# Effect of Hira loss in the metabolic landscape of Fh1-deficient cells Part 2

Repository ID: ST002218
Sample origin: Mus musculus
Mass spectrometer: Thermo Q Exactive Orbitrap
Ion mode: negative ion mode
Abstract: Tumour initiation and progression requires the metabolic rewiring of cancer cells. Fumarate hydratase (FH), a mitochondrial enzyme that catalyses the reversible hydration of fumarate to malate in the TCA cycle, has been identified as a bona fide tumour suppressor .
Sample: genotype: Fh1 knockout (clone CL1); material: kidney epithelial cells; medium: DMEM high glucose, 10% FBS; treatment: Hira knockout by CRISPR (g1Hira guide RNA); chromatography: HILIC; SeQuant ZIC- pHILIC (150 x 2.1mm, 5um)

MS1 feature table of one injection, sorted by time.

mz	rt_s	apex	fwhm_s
349.126	320	9.0e4	52
274.105	324	1.4e5	20
219.167	324	1.0e5	55
137.036	325	2.1e5	45
378.116	327	1.4e5	29
392.127	328	1.7e5	34
265.057	328	1.2e5	29
436.153	328	1.0e5	37
113.036	332	6.2e5	25
73.030	332	5.9e5	16
309.059	332	1.6e5	18
242.078	333	1.3e5	16
87.009	334	4.5e5	25
389.159	334	1.4e5	22
152.030	335	2.2e5	23
85.030	339	6.4e5	19
98.025	339	6.2e5	18
240.144	341	9.9e4	154
180.034	343	5.3e5	33
87.009	344	4.4e5	9
73.030	346	5.5e5	15
312.012	346	9.4e4	61
117.075	348	4.8e5	6
146.082	348	3.6e5	25
259.130	351	1.1e5	59
215.023	353	1.6e5	21
152.996	354	2.4e5	36
173.057	354	1.5e5	39
135.971	354	1.3e5	189
149.097	354	1.1e5	160
187.061	354	9.2e4	142
87.009	356	4.1e5	8
118.051	356	2.4e5	34
390.189	356	2.0e5	30
310.130	356	1.1e5	40
222.098	357	2.4e5	19
116.075	358	2.1e5	20
116.067	358	1.9e5	10
235.122	358	9.0e4	39
201.077	359	1.6e5	65
85.030	361	6.5e5	18
233.078	361	5.6e5	20
116.067	361	2.6e5	11
184.061	361	2.1e5	60
115.921	361	1.7e5	31
272.019	361	1.3e5	50
215.047	361	1.3e5	82
256.060	361	1.2e5	28
403.184	361	1.2e5	20
116.085	361	1.1e5	16
285.094	361	8.8e4	16
98.025	362	6.4e5	19
206.067	362	3.2e5	26
172.958	362	2.0e5	33
260.129	362	1.2e5	33
296.074	363	3.9e5	19
269.055	363	1.3e5	18
117.069	363	1.2e5	21
467.184	363	1.1e5	29
290.030	363	9.5e4	48
105.019	364	2.1e5	53
144.067	364	1.5e5	29
219.164	364	1.2e5	176
328.156	364	1.1e5	28
342.135	364	9.3e4	36
144.030	364	9.2e4	35
315.002	364	9.0e4	19
143.046	366	3.3e5	16
175.072	366	3.0e5	40
250.037	366	2.2e5	83
386.183	366	1.5e5	42
199.098	366	9.3e4	142
116.068	367	2.4e5	16
171.066	368	8.6e5	52
377.143	368	3.2e5	87
170.082	368	1.3e5	144
116.068	369	1.8e5	11
381.204	371	2.6e5	40
307.167	371	1.3e5	39
123.116	372	2.0e5	24
164.035	372	2.0e5	146
206.047	373	3.9e5	87
116.929	373	3.6e5	132
355.098	373	2.1e5	83
421.169	373	9.5e4	55
171.078	375	1.6e5	35
168.078	375	1.3e5	24
343.064	375	9.0e4	36
118.051	376	2.3e5	39
268.140	376	9.3e4	9
98.025	377	5.9e5	6
107.050	377	1.2e5	169
73.030	378	5.9e5	6
80.917	378	2.2e5	29
87.009	382	4.4e5	10
149.046	382	9.9e4	21
94.981	383	1.1e6	82
138.020	383	8.3e5	190
321.167	383	4.8e5	18
389.194	383	2.8e5	18
